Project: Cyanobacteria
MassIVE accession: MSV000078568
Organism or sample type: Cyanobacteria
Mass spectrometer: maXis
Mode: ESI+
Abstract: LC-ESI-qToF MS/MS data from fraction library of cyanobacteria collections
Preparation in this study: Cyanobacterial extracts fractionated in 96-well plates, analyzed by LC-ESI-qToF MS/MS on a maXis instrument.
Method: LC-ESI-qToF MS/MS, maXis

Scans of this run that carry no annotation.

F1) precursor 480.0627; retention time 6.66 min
mass_to_charge: [478.050,448.082,447.087,446.086,445.091,444.089]
intensity: [966,74,101,863,172,1000]

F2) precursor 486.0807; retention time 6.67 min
mass_to_charge: [484.073,483.065,458.002,452.086,450.086,449.089,448.080,447.090,446.084,445.086,415.988,410.118,404.046,370.964,365.145,362.984,350.128,327.008,253.013,240.240,232.030,231.058,191.003,175.033,168.073,162.024,155.023,134.981,120.085,97.049]
intensity: [1000,94,546,70,153,148,786,223,658,54,63,47,43,41,41,44,45,42,43,46,172,65,107,43,43,44,110,48,49,46]

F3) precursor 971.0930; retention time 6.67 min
mass_to_charge: [520.034,519.983,519.035,518.037,517.042,517.006,516.003,515.008,514.006,513.009,512.008,487.077,486.075,485.074,484.071,483.076,483.047,482.055,481.050,480.046,479.046,478.041,477.032,476.031,448.092,446.084,445.086,444.087,411.102,410.124]
intensity: [59,42,66,206,102,55,496,194,686,94,515,44,62,70,218,68,106,420,341,1000,205,777,93,413,61,202,79,398,48,43]

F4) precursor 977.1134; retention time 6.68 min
mass_to_charge: [521.027,520.035,519.044,519.007,518.035,517.008,516.007,515.004,514.008,513.013,512.006,488.078,487.080,486.076,485.073,484.070,483.063,482.058,481.048,480.042,479.038,478.033,477.035,476.031,450.101,449.080,448.091,447.089,447.030,446.085,445.094,444.088,412.125,410.110,408.108,218.923]
intensity: [128,563,228,158,888,227,680,270,456,76,235,127,77,242,208,639,189,826,298,1000,245,495,131,164,76,99,208,70,53,293,98,428,66,85,89,53]

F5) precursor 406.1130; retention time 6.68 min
mass_to_charge: [404.250,404.206,404.102,404.072,372.128,371.130,370.127,369.137,368.132,366.093,363.067,362.096,362.059,360.070,345.034,332.163,328.120,283.040,275.113,241.080,225.001,200.061,198.062,197.072,196.067,177.004,162.989,162.084,161.204,160.090,146.980,143.065,142.028,133.075,131.082,110.959]
intensity: [204,230,1000,890,478,387,792,259,299,245,223,241,843,241,361,274,321,194,201,190,194,383,905,347,536,296,496,277,190,551,212,292,190,245,321,194]

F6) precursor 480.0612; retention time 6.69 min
mass_to_charge: [478.047,448.083,447.089,446.087,445.090,444.088,402.077,401.074,400.074]
intensity: [1000,139,93,876,228,922,146,40,69]

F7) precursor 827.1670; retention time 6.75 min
mass_to_charge: [432.082,431.087,430.085,429.088,428.087,427.092,426.088,425.056,424.054,423.060,422.057,422.018,420.198,420.023,418.028,394.112,393.105,392.110,391.116,390.112,390.074,389.082,388.079,387.083,386.082,358.129,356.133,354.136,320.156,318.156]
intensity: [113,49,371,154,1000,229,942,147,685,110,385,65,42,113,51,77,59,241,77,351,95,52,257,53,180,48,153,180,48,72]

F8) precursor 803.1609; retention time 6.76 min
mass_to_charge: [440.075,409.106,408.097,407.106,406.103,405.108,405.071,404.108,403.078,402.072,401.078,400.079,399.045,398.040,397.047,396.042,372.125,370.127,368.132,367.125,364.095,362.066,360.062,359.071,358.062,330.108,238.077,198.061,196.063,171.093,162.993,160.991,160.087,139.029,136.975,125.016]
intensity: [73,195,504,200,1000,199,167,984,302,981,142,664,130,373,80,242,75,177,115,80,163,91,110,77,200,109,107,83,268,73,110,80,99,88,114,80]

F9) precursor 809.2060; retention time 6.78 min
mass_to_charge: [430.071,420.031,418.029,410.097,409.107,408.100,407.109,406.105,405.110,405.066,404.107,404.067,403.874,403.082,402.072,401.091,400.075,400.029,398.042,372.140,370.130,365.095,364.096,362.057,361.072,360.070,332.147,318.159,311.256,290.355,266.010,223.088,202.105,198.062,196.066,160.089]
intensity: [99,84,68,59,113,628,271,1000,120,76,658,259,62,65,194,62,97,86,165,104,92,78,98,75,58,78,57,57,61,59,58,58,57,120,243,64]

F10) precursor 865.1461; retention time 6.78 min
mass_to_charge: [467.019,466.021,465.132,464.124,464.026,463.032,462.028,461.031,460.033,459.038,458.034,434.097,430.083,429.091,428.087,427.096,427.055,426.086,426.053,425.056,424.055,423.111,423.063,422.059,393.111,392.110,391.113,390.107,388.076,386.081,375.066,373.066,356.134,354.135,318.156,240.078]
intensity: [59,49,50,60,244,157,655,208,904,73,517,49,309,126,512,138,164,487,523,160,1000,51,119,611,58,229,51,103,63,104,59,61,48,112,50,51]

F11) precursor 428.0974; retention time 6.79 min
mass_to_charge: [426.088,425.971,410.122,398.124,396.100,395.110,394.103,393.110,392.114,391.114,391.064,390.313,390.112,389.071,388.079,387.086,366.859,358.143,356.137,355.145,354.132,338.091,337.095,337.059,335.125,320.152,319.166,318.155,274.207,250.304,239.079,160.088,139.041,136.972,133.098,113.013]
intensity: [1000,55,87,61,81,98,128,208,576,181,54,73,516,54,68,59,69,87,227,72,225,65,60,80,55,77,70,149,56,62,56,63,62,58,55,55]

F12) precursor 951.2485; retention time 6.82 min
mass_to_charge: [492.102,491.109,490.104,489.112,488.107,487.114,486.110,484.075,454.131,453.135,452.131,451.134,450.134,448.095,416.153,415.160,414.157]
intensity: [76,54,396,203,1000,274,852,64,89,79,406,71,443,52,179,69,250]

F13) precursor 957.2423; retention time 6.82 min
mass_to_charge: [493.100,492.100,491.107,490.105,489.108,488.108,487.108,486.109,455.128,454.128,453.133,452.129,451.138,450.131,418.155,417.154,416.155,415.160,414.156]
intensity: [93,200,156,773,339,1000,80,371,58,193,109,382,60,229,43,57,199,74,208]

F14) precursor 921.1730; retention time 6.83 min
mass_to_charge: [490.100,489.111,488.107,487.113,486.110,484.073,482.077,480.046,462.028,460.035,458.035,454.150,453.142,452.132,451.136,450.134,448.095,446.094,426.048,424.057,422.060,416.154,415.162,414.156,386.078]
intensity: [216,151,1000,174,880,108,93,58,68,116,115,55,40,287,99,284,52,114,52,80,131,172,93,292,43]

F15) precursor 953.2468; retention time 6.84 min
mass_to_charge: [492.103,491.107,490.104,489.110,488.108,487.113,486.111,484.076,452.130,450.134,416.155,414.157]
intensity: [116,67,529,242,1000,191,780,42,104,119,63,91]

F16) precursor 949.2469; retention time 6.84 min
mass_to_charge: [491.105,490.104,489.109,488.108,487.114,486.111,484.076,482.074,454.127,452.130,451.140,450.132,448.099,446.094,416.152,414.155]
intensity: [70,367,115,1000,122,853,88,53,62,212,81,497,57,59,131,242]

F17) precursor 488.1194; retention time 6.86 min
mass_to_charge: [486.111,454.128,453.138,452.132,451.133,450.134,450.099,449.105,448.100,414.157]
intensity: [1000,76,59,199,49,260,166,44,71,73]

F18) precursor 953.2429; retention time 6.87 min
mass_to_charge: [951.403,950.402,887.542,779.828,580.972,499.261,498.237,492.104,491.105,491.063,490.107,489.112,488.107,487.110,486.109,485.080,484.073,482.081,456.121,454.131,453.136,452.131,451.124,450.429,450.133,449.106,448.099,447.115,446.097,438.154,417.158,416.149,414.160,378.187,356.079,350.106]
intensity: [126,93,56,52,50,93,52,214,202,61,405,248,1000,109,476,96,255,127,76,117,64,421,116,49,329,51,144,66,65,51,182,283,138,53,56,55]

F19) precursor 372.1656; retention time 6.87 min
mass_to_charge: [370.143,369.253,365.670,352.102,337.165,336.183,335.121,335.027,334.174,332.137,331.039,297.235,296.184,294.162,294.078,293.167,273.103,270.319,270.296,253.882,241.980,240.058,199.047,197.048,196.047,177.014,170.999,170.151,166.095,166.036,156.895,148.927,135.117,129.070,126.964,107.082]
intensity: [1000,89,102,102,131,375,120,105,209,133,115,91,89,100,118,89,131,111,89,105,87,122,96,85,109,126,91,98,124,89,124,111,100,109,105,87]

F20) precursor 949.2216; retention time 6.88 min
mass_to_charge: [805.395,576.142,492.103,491.112,490.105,489.111,488.823,488.106,487.117,487.084,486.110,486.079,485.406,485.078,484.076,483.076,482.079,480.071,480.025,476.142,454.124,453.271,452.131,451.139,450.136,450.104,449.102,448.101,447.100,446.103,418.159,416.159,415.164,414.160,398.934,166.090]
intensity: [82,89,177,172,624,314,94,974,272,146,826,652,87,343,1000,171,701,97,120,97,136,100,409,145,327,245,112,516,135,512,145,204,110,328,89,85]

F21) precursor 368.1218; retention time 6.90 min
mass_to_charge: [366.121,336.168,335.177,334.168,331.139,330.130,328.105,327.107,326.095,325.105,324.101,292.357,290.120,272.102,271.105,264.208,262.087,254.164,238.056,236.067,231.060,198.042,196.048,194.052,188.089,182.057,172.126,171.124,160.090,133.101,119.087,116.016,108.958,97.987,91.053,52.070]
intensity: [1000,140,158,272,140,254,248,143,182,185,236,152,173,176,287,149,164,131,164,176,134,245,224,197,131,176,155,137,212,149,158,137,155,128,137,155]

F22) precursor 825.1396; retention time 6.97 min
mass_to_charge: [429.046,428.058,427.054,426.122,426.054,425.347,425.060,424.893,424.052,423.047,422.049,421.046,420.185,420.041,392.082,391.074,390.074,389.082,388.079,387.086,386.082]
intensity: [46,102,134,48,454,49,308,90,1000,188,717,107,46,216,60,51,341,140,763,176,741]

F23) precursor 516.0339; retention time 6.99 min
mass_to_charge: [514.024,484.075,484.041,483.045,482.045,481.050,480.046,479.051,478.049]
intensity: [247,70,54,71,526,281,1000,240,978]

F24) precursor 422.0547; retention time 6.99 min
mass_to_charge: [420.185,420.039,419.991,394.094,392.095,391.165,390.187,390.074,389.076,388.079,387.086,386.139,386.081,381.258,367.232,355.288,343.908,343.229,337.205,334.899,331.148,321.237,319.143,305.066,296.119,282.020,259.096,222.118,221.080,213.143,206.967,201.077,177.159,162.088,159.079,143.083]
intensity: [65,676,60,75,131,48,113,147,126,988,180,51,1000,49,51,76,56,51,57,50,49,49,50,46,56,49,49,55,60,56,47,51,46,55,46,47]

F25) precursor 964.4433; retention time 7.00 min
mass_to_charge: [960.482,946.395,864.316,854.940,853.445,794.274,751.915,693.208,688.019,578.145,574.172,548.199,546.189,530.187,525.074,516.024,514.033,501.075,498.081,480.034,478.044,476.028,472.089,467.280,466.539,465.235,452.056,427.311,413.219,404.987,354.147,343.224,304.066,288.926,234.186,225.091]
intensity: [426,481,537,380,380,435,417,380,426,398,389,639,1000,528,398,426,491,417,398,444,676,417,417,389,768,380,389,398,444,370,528,426,380,657,380,380]

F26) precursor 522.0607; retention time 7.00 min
mass_to_charge: [520.052,519.022,518.478,494.065,492.032,490.713,488.070,487.077,486.071,485.078,484.892,484.161,484.074,484.041,483.044,482.077,482.041,481.047,475.989,450.090,448.094,446.101,442.870,431.063,429.057,426.056,422.043,415.131,412.124,407.056,393.072,387.107,384.159,364.940,302.288,203.145]
intensity: [492,86,64,55,57,84,174,138,448,307,75,62,955,1000,718,277,856,160,55,156,142,129,57,54,55,89,57,59,66,62,58,68,55,65,61,57]

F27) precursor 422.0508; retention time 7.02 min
mass_to_charge: [420.043,419.279,410.651,406.659,403.043,392.098,390.080,388.234,388.087,388.034,387.073,386.080,361.261,356.913,355.281,337.870,328.054,321.244,288.913,269.080,259.067,235.186,225.025,222.079,217.019,213.036,207.053,197.008,195.074,194.102,193.023,181.102,165.053,157.039,155.028,146.920]
intensity: [1000,135,110,129,113,280,143,126,849,115,154,569,118,121,118,107,140,118,104,124,118,118,157,140,113,115,110,121,129,124,110,118,124,135,107,146]

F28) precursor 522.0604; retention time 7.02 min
mass_to_charge: [520.049,519.284,519.051,519.018,489.076,488.069,487.078,486.073,485.678,485.078,485.043,484.073,484.046,483.049,482.043,481.050,450.094,449.105,448.099,446.103,410.123,108.966]
intensity: [743,41,93,133,52,105,106,613,40,326,227,1000,763,453,999,230,44,47,75,123,61,44]

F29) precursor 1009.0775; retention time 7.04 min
mass_to_charge: [522.052,520.049,519.023,518.020,517.027,516.024,515.028,514.026,484.076,484.043,483.047,482.043,481.048,480.047,479.051,478.050,446.102]
intensity: [72,173,104,444,189,1000,96,556,92,66,81,350,148,868,157,621,51]

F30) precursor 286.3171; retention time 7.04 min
mass_to_charge: [284.328,284.296,272.026,258.078,257.008,250.056,240.025,239.034,230.025,225.037,215.897,214.033,208.114,205.107,201.049,190.051,181.099,180.056,179.089,178.077,166.080,153.072,139.034,111.117,105.069,97.990]
intensity: [1000,253,175,169,153,143,146,172,192,208,172,169,149,156,146,149,143,166,153,227,159,169,156,153,159,172]

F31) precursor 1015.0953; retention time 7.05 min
mass_to_charge: [525.043,524.049,523.057,522.050,521.054,521.027,520.053,520.024,519.023,518.020,517.023,516.023,515.028,514.025,487.076,486.074,485.081,485.042,484.073,483.087,483.044,482.044,481.049,480.046,479.053,478.050,450.100,449.108,448.101,446.103]
intensity: [40,145,74,313,127,120,556,407,204,1000,243,654,81,230,44,183,90,68,272,66,195,623,237,810,136,254,60,42,121,104]

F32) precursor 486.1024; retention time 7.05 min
mass_to_charge: [484.095,484.004,466.038,453.109,452.114,451.122,450.120,449.124,448.973,448.120,406.089,395.127,390.080,357.158,337.169,333.208,279.269,241.213,188.996,175.128,166.085,97.989]
intensity: [1000,45,42,50,102,54,181,84,42,377,40,42,55,42,43,40,42,49,42,46,49,40]

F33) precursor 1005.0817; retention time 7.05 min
mass_to_charge: [518.022,517.025,516.022,515.028,514.026,484.080,483.054,482.044,481.049,480.047,479.051,478.048]
intensity: [439,173,1000,132,899,60,48,202,125,827,188,925]

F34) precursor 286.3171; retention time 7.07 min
mass_to_charge: [284.333,284.294,276.337,269.296,269.038,268.296,265.261,251.042,239.030,235.129,230.027,225.151,216.032,197.011,195.114,164.019,158.117,156.096,154.167,153.065,149.854,97.987]
intensity: [1000,357,162,140,128,223,119,195,162,152,219,149,128,119,116,113,110,128,168,128,162,134]

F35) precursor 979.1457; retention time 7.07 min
mass_to_charge: [523.051,520.055,520.010,518.020,517.023,516.021,515.029,514.024,490.086,489.096,488.087,487.097,486.092,485.097,484.096,483.052,482.047,481.048,480.046,479.045,478.048,452.110,451.115,450.115,449.120,448.119]
intensity: [42,138,68,162,84,430,114,203,61,53,364,159,1000,184,611,79,183,64,297,95,208,123,69,262,71,330]

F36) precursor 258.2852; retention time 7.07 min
mass_to_charge: [256.262,241.009,240.018,231.021,221.034,218.882,214.919,213.163,211.125,203.143,192.948,187.037,179.963,126.127]
intensity: [732,714,697,697,750,1000,785,839,660,982,625,946,750,643]

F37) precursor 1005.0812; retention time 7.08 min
mass_to_charge: [791.012,539.196,520.055,520.015,519.023,518.018,517.925,517.028,516.023,515.029,514.025,510.115,482.045,481.046,480.045,479.048,478.049,446.102,441.209,392.099,350.889,255.941]
intensity: [47,44,100,61,112,219,43,46,1000,182,712,73,215,169,593,128,731,101,41,45,41,41]

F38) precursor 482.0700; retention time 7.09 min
mass_to_charge: [480.061,478.254,461.075,450.113,449.124,448.116,448.066,446.091,444.085,442.292,404.378,404.166,359.874,351.079,350.322,348.952,337.863,327.935,321.337,317.088,275.193,242.277,241.055,177.112,143.104,143.062]
intensity: [1000,87,188,375,169,751,58,65,56,126,78,91,76,87,100,95,134,78,87,95,76,87,119,82,87,78]

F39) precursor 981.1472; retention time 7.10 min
mass_to_charge: [861.831,526.032,524.053,523.049,522.049,520.041,519.028,518.023,516.028,515.033,514.028,490.088,489.088,488.087,487.096,486.094,485.094,484.091,483.058,482.063,481.061,480.044,479.062,478.053,462.033,453.113,451.125,450.118,449.127,448.112,446.100,412.109,399.128,336.061,226.952,172.112]
intensity: [104,79,104,79,313,134,118,374,574,93,195,138,141,598,279,1000,174,855,154,365,150,320,81,143,84,141,163,483,165,338,174,75,73,77,86,82]

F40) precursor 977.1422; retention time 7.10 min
mass_to_charge: [850.731,694.759,598.442,536.002,522.049,520.050,519.017,518.022,517.920,516.024,515.968,515.029,514.026,490.101,488.086,487.095,486.092,485.096,484.092,483.058,482.059,481.058,480.055,478.045,464.093,453.118,452.114,451.108,450.120,448.119,446.106,443.184,396.231,226.955,158.966,131.083]
intensity: [96,100,80,88,169,220,113,306,100,322,119,171,255,86,201,226,1000,157,895,136,550,228,364,234,88,174,119,125,305,312,197,96,84,90,92,84]
